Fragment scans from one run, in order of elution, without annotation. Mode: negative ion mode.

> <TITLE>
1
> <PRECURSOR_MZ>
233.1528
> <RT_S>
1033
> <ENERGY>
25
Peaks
233.153|100
159.065|29
188.940|15
97.064|12
116.919|10
100.924|8
117.927|6
145.922|5
164.925|5
115.919|5
176.941|4
75.954|2
122.034|2

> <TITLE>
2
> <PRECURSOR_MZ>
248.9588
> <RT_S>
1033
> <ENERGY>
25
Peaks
112.984|100
154.972|2
136.908|2
118.041|1
205.086|1
180.971|1

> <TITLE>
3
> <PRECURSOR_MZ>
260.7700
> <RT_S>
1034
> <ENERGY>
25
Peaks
126.903|100
260.770|82
187.095|34
125.096|15
228.224|5

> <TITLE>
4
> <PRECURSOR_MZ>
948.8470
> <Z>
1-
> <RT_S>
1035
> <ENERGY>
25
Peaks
283.260|100
864.881|97
337.406|93
94.930|89

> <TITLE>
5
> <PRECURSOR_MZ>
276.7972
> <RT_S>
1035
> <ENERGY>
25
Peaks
276.797|100
126.903|37
230.219|5
259.085|4
145.992|4

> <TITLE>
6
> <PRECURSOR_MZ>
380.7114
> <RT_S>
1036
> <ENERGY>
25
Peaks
126.903|100
380.711|51
301.556|7
336.758|2
194.492|2
116.449|2

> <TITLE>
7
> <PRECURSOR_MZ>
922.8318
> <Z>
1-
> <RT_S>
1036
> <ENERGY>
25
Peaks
499.578|100
340.174|92
196.098|85
144.901|77

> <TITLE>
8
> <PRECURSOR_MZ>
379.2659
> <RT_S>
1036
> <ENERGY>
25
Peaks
174.954|100
242.941|16
110.943|9
218.892|7
89.880|6

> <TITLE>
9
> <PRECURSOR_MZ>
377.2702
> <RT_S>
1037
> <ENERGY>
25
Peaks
231.508|100
301.543|84
317.343|65
98.264|61
97.461|57

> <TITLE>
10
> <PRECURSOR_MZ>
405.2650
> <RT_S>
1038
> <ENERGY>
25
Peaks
331.264|100
200.919|11
229.752|10
191.866|9

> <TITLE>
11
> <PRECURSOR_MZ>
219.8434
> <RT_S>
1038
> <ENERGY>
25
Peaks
219.844|100
160.841|20
161.855|4

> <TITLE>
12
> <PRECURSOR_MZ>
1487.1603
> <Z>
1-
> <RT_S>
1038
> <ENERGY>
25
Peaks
78.957|100
241.011|58
128.864|18
95.001|17

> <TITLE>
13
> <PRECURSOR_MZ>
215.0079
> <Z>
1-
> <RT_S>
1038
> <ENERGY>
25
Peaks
215.008|100
214.958|1
215.056|1

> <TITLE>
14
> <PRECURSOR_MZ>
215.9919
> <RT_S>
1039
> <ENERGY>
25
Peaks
215.991|100
157.861|2
144.007|2
125.871|2

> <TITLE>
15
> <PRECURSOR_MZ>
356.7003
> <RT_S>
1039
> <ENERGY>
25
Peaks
356.700|100
126.903|67
78.668|3
138.804|2
131.636|2

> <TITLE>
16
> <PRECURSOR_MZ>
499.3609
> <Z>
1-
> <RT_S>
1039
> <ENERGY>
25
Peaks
125.095|100
255.231|99
499.364|62
243.122|59
261.133|55
187.096|44
97.064|9
431.358|8
261.931|8
110.929|8
374.970|8
78.898|8
117.862|7

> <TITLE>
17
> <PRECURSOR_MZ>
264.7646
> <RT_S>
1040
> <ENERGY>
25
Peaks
126.903|100
264.765|95
96.958|8

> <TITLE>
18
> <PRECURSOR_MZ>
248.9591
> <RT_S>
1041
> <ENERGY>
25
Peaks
112.984|100
154.972|8
180.970|4
88.097|3

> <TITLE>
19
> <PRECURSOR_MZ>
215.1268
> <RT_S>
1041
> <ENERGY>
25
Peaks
215.008|100
214.959|1
215.057|1
215.047|1

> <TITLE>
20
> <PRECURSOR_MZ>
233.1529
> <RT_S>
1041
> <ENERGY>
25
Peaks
233.153|100
159.064|34
97.064|15
188.941|10
176.941|7
116.919|7
100.924|6
187.933|3
99.924|3
110.938|3
159.859|3
115.918|3
139.990|2

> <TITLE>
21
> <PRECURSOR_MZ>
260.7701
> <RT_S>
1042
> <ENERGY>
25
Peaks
260.770|100
126.903|98
187.096|42
125.095|18
144.890|5
209.002|5
110.932|4
180.817|4

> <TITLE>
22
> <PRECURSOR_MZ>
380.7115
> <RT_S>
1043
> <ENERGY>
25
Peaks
126.903|100
380.711|54
101.959|2
275.869|2
110.928|2
168.042|1
136.069|1

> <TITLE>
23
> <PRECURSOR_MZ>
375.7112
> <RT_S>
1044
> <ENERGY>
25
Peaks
375.711|100
112.930|9
180.856|9
108.948|8

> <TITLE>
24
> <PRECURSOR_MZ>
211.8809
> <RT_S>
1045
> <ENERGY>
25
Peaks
126.903|100
211.881|23

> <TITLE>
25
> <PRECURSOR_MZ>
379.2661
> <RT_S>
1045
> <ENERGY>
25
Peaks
174.954|100
242.943|13
146.959|7
179.186|7
110.941|7
146.882|7

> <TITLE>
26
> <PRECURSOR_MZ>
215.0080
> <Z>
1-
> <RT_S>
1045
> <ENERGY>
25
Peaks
215.008|100
215.057|1
214.959|1

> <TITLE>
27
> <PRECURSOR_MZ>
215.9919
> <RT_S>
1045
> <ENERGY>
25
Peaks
215.992|100
144.007|2
125.871|2
157.861|2

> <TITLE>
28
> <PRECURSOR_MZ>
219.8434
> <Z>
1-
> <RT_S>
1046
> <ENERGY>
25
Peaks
219.844|100
160.840|9
129.865|2

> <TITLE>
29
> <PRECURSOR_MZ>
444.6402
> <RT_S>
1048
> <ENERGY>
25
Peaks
126.903|100
113.022|2
333.255|1
110.934|1
288.285|1

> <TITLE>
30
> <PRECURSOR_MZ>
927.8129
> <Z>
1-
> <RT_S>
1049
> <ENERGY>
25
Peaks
559.470|100
927.805|73
541.458|36
497.472|12
854.489|8
525.544|8
536.234|7
81.987|6

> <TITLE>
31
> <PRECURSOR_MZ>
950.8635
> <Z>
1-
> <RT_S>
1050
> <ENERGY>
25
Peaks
324.027|100
646.594|85
120.996|83
144.875|78
877.970|75

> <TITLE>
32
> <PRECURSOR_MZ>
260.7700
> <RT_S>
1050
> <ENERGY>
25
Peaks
126.903|100
260.770|71
187.096|19
125.095|7
136.831|2
159.066|2
239.961|2

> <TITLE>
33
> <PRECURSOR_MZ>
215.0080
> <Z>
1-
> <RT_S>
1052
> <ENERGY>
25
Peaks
215.008|100
214.958|1

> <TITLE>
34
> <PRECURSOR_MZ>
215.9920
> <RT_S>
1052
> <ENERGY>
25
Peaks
215.991|100
144.007|2
157.861|2
125.871|1

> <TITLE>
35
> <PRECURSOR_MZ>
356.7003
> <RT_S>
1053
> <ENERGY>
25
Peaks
356.700|100
126.903|71
341.425|2
275.262|2
110.926|1

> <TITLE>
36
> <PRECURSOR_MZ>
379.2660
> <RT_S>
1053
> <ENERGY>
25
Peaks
174.954|100
192.026|16
242.941|14
91.966|14
372.101|14

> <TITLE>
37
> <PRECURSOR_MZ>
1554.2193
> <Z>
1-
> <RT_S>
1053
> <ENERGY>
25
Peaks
78.957|100
241.010|59
227.381|33
1554.206|29
301.552|22
1392.143|16
1223.621|16
227.404|14
1031.969|13
555.366|13
1395.798|13
290.974|13
1014.021|12
278.059|12
115.228|12

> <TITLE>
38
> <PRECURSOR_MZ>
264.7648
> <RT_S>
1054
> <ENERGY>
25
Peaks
126.903|100
264.764|80
96.958|10
193.017|4

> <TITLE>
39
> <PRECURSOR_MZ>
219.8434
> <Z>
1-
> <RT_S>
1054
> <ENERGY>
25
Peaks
219.844|100
160.840|16
161.855|4
129.865|4
191.775|2

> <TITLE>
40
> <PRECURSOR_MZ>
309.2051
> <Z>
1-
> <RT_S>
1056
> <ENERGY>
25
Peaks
174.954|100
293.209|42
249.219|10
222.848|9
146.960|8
267.231|8
90.059|7
91.872|7
231.153|7

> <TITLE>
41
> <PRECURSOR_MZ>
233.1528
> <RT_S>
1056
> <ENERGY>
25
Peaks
233.153|100
159.064|30
188.940|16
97.064|13
100.924|11
116.919|7
176.940|7
164.925|6
229.271|5
145.922|5
187.934|4
144.951|4
99.924|4
115.919|4
117.927|4
219.923|3
168.035|3
216.253|2

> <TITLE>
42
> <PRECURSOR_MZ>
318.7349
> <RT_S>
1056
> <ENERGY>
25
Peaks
318.735|100
82.990|3
144.878|3
168.014|2
157.203|2
98.893|2

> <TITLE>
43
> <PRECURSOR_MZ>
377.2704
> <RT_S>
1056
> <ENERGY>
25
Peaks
88.139|100
81.123|98
165.648|96
128.903|94
85.005|92
275.365|86
126.210|81

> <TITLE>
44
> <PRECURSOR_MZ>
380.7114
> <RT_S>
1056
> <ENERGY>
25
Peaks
126.903|100
380.712|59

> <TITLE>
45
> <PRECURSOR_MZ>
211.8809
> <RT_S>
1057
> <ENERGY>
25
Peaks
126.903|100
211.881|22
184.040|1

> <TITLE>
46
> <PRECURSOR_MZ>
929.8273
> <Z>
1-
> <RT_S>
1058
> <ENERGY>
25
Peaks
561.485|100
929.823|58
543.473|42
499.484|11
515.216|5
238.953|5
542.453|5
203.959|4

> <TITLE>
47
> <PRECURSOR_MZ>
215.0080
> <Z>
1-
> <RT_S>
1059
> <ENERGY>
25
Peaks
215.008|100
214.958|1

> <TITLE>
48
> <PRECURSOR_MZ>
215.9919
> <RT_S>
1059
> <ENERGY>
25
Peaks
215.992|100
144.007|2
125.871|2
157.861|2

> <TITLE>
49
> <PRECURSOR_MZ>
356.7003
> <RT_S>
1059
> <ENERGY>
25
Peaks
356.700|100
126.903|76
310.903|4
216.845|2
200.180|2

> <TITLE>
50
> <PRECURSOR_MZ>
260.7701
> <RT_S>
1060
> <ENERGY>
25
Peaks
126.903|100
260.770|87
187.096|21
125.095|11
230.945|3
77.041|2
79.069|2
170.814|2
137.119|2

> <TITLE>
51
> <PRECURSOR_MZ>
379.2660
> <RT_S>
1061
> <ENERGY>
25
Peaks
174.954|100
242.939|10
110.924|7
131.945|7

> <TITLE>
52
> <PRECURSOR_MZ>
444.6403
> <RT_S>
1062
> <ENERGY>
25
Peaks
444.640|100
126.903|50

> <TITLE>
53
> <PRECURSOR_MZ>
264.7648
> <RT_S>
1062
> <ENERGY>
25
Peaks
126.903|100
264.765|72
96.959|15

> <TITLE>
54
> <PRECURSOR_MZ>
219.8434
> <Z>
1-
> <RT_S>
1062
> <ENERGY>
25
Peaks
219.843|100
160.840|10
161.855|3
129.866|2
110.925|2
121.077|2
168.025|2
150.896|2
137.978|1

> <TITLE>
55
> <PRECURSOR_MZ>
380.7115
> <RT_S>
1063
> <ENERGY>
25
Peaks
126.903|100
380.711|63
126.926|1

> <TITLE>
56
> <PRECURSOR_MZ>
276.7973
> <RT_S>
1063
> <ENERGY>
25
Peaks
276.797|100
126.903|39
209.079|1
92.926|1
231.835|1

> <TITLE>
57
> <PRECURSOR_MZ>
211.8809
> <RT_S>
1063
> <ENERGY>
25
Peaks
126.903|100
211.881|23

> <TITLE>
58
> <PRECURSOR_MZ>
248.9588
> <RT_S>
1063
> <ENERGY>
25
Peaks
112.984|100
154.972|11
180.972|2
136.908|2
152.976|2

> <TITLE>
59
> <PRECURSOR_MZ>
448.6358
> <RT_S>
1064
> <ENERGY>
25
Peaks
126.903|100
110.937|2
209.939|2
216.959|2
203.893|2
231.267|2
195.999|2

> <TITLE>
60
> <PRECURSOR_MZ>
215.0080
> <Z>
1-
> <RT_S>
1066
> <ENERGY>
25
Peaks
215.008|100
214.959|1
215.056|1

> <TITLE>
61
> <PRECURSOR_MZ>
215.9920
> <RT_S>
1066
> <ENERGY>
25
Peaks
215.992|100
157.861|3
125.871|3
144.007|2

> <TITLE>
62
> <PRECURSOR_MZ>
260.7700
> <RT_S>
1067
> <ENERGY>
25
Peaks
126.903|100
260.770|84
187.096|32
125.096|15
157.954|3
147.924|2
220.985|2
87.869|2

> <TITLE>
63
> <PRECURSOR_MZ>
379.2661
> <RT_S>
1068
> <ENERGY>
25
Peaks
174.954|100
229.764|10
242.942|10
197.212|9
173.987|8

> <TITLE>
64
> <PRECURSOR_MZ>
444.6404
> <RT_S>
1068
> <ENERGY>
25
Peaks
444.640|100
126.903|40
111.157|1
113.023|1
110.933|1

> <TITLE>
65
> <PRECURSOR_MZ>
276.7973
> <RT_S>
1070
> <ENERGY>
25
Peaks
276.797|100
126.903|38
209.077|1
92.926|1

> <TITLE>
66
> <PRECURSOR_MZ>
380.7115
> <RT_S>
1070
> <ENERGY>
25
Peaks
126.903|100
380.711|54

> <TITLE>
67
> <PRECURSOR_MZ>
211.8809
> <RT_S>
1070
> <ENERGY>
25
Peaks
126.903|100
211.881|22

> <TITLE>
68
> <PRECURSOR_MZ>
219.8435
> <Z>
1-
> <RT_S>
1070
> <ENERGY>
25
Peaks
219.844|100
160.840|13
161.855|4
129.865|3

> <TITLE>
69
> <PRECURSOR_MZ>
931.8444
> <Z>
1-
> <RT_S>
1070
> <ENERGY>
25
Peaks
563.501|100
931.844|82
545.490|42
501.503|12
149.028|6

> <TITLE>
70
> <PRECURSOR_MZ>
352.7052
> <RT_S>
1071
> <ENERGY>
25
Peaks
352.705|100
126.903|68
218.866|1
146.936|1
126.062|1
120.147|1

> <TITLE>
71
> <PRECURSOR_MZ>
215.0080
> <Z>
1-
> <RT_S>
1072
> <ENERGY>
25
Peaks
215.008|100
214.959|1
215.056|1
215.047|1
214.969|1

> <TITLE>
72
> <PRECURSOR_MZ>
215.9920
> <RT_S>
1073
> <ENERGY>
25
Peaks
215.992|100
125.872|3
157.861|2
144.007|2

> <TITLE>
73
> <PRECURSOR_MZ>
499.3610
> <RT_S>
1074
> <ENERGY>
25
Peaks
125.095|100
255.231|98
499.364|50
261.132|50
187.096|42
243.122|38
126.903|11
230.965|9
89.960|8
385.218|8
460.894|8
330.303|7
97.064|7
364.084|7
335.007|6

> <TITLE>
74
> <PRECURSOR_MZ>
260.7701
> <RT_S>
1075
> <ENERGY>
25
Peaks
126.903|100
260.770|87
187.096|33
125.095|17
197.204|3
134.864|3

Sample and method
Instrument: Thermo Q Exactive Plus Orbitrap
Preparation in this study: Liver lipids extracted by MTBE/methanol/water, dried under nitrogen; reversed-phase C18 UPLC; Q Exactive Plus, positive and negative ESI, MS1 200-1800, HCD MS2; LipidSearch identification.
Method: negative mode, reversed phase C18
Run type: pooled QC
Run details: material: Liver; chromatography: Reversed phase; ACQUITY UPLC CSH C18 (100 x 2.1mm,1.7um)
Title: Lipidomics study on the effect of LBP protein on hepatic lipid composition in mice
